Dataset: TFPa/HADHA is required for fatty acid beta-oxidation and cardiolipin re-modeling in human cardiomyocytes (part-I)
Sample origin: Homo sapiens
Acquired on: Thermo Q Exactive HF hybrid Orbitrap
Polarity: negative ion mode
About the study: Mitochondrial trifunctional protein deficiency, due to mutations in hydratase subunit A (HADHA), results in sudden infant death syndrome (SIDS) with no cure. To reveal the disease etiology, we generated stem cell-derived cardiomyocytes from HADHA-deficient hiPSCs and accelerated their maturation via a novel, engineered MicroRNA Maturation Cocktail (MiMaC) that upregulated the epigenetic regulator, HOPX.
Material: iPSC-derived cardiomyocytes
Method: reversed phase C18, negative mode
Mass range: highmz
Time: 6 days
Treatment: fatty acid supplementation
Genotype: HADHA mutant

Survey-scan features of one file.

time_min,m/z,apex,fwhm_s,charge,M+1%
5.77,1708.2464,2.4e4,3,-,-
5.77,1694.2378,1.5e4,2,-,-
5.78,1350.0318,7.3e4,3,1,84
5.78,1582.1596,4.5e4,8,1,49
5.78,1610.1652,2.1e4,3,-,-
5.78,1572.1295,1.8e4,1,-,-
5.78,1673.1744,1.8e4,1,-,-
5.78,1660.1548,1.7e4,2,1,103
5.78,1372.0142,1.8e4,2,1,70
5.79,1634.2006,1.8e4,4,-,-
5.79,1328.0872,1.2e5,3,-,-
5.79,1345.8335,1.0e5,3,1,75
5.79,1642.2337,6.9e4,5,1,96
5.79,1594.1418,5.2e4,4,1,92
5.79,1294.0667,4.9e4,3,1,109
5.79,1628.2195,3.7e4,4,1,105
5.79,1276.0558,3.6e4,3,1,85
5.79,1418.0605,2.6e4,4,-,-
5.79,1709.2495,2.2e4,6,1,110
5.79,1662.1538,1.8e4,2,1,77
5.79,1649.1485,1.8e4,5,-,-
5.79,1611.1494,1.7e4,3,-,-
5.79,1318.0681,1.6e4,3,-,-
5.79,1585.1596,1.6e4,3,-,-
5.79,1285.0852,1.6e4,3,-,-
5.80,1398.0259,7.9e4,2,1,95
5.80,1516.1567,3.5e4,3,-,-
5.80,1331.8181,2.2e4,3,1,91
5.80,1285.8136,1.6e4,3,-,-
5.80,1356.1383,1.6e4,3,1,89
5.80,1600.2279,2.1e4,2,1,88
5.80,1695.2285,1.6e4,4,1,78
5.81,1466.0573,3.7e4,2,1,80
5.81,1460.1066,7.2e4,3,1,72
5.81,1469.0763,4.8e4,3,-,-
5.81,1620.1541,4.7e4,2,1,96
5.81,1987.3484,3.9e4,2,1,119
5.81,1506.0384,3.6e4,1,1,120
5.81,1209.7320,2.4e4,3,1,60
5.81,1628.9613,2.1e4,4,1,82
5.81,1553.1272,2.1e4,2,-,-
5.81,1482.0023,1.8e4,1,1,80
5.81,1238.0578,1.8e4,3,1,31
5.81,1319.0685,1.7e4,2,-,-
5.81,1375.0146,1.7e4,3,-,-
5.82,1965.3646,8.1e4,2,1,118
5.82,1240.0569,6.8e4,4,-,-
5.82,1344.0812,5.6e4,3,1,88
5.82,1606.1781,5.3e4,3,1,97
5.82,1516.0667,4.1e4,3,-,-
5.82,1548.2008,3.5e4,1,1,60
5.82,1501.0339,3.3e4,1,-,-
5.82,1242.0621,3.2e4,3,-,-
5.82,1558.0676,2.9e4,3,-,-
5.82,1313.9307,2.5e4,3,1,77
5.82,1402.2676,2.4e4,1,1,86
5.82,1284.0791,1.9e4,5,-,-
5.82,1487.0342,1.6e4,2,1,70
5.82,1225.8680,1.5e4,3,-,-
5.82,1359.8516,1.5e4,4,-,-
5.83,1556.0561,3.0e4,3,1,112
5.83,1442.0869,2.8e4,2,-,-
5.83,1434.0866,2.5e4,4,-,-
5.83,1237.0553,2.2e4,3,-,-
5.83,1401.8611,1.9e4,2,-,-
5.83,1419.1068,1.9e4,3,-,-
5.83,1550.0458,3.3e4,2,1,96
5.83,1566.0840,2.1e4,3,1,68
5.83,1604.1629,1.6e4,3,-,-
5.84,1241.0595,5.5e4,4,-,-
5.84,1440.0833,6.0e4,4,1,113
5.84,1593.1317,3.6e4,2,-,-
5.84,1452.8684,3.5e4,2,-,-
5.84,1597.2280,2.6e4,2,1,113
5.85,1290.0713,1.2e5,3,1,100
5.85,1347.0675,5.3e4,5,1,87
5.85,1573.1635,4.2e4,3,1,49
5.85,1453.2980,4.1e4,3,-,-
5.85,1475.1592,3.1e4,3,1,46
5.85,1432.0806,5.3e4,4,1,60
5.85,1287.0730,3.1e4,3,1,96
5.85,1266.0714,2.7e4,2,1,29
5.85,1509.1157,2.6e4,2,-,-
5.85,1318.0844,2.2e4,2,-,-
5.85,1260.8173,1.9e4,4,-,-
5.85,1321.9009,1.8e4,4,-,-
5.87,1540.0933,4.6e4,1,1,75
5.87,1607.0789,3.0e4,3,1,24
5.87,1553.1004,2.8e4,3,-,-
5.87,1577.0644,2.0e4,4,-,-
5.87,1451.0616,5.4e4,7,-,-
5.87,1363.9473,4.0e4,4,1,104
5.87,1316.0859,2.2e4,4,1,86
5.87,1592.1266,2.2e4,1,-,-
5.87,1262.8253,2.0e4,1,-,-
5.87,1334.0962,1.9e4,2,1,74
5.87,1508.1162,9.6e4,4,-,-
5.87,1525.1804,8.3e4,2,1,52
5.87,1249.8613,6.0e4,4,1,95
5.87,1501.8676,5.8e4,2,-,-
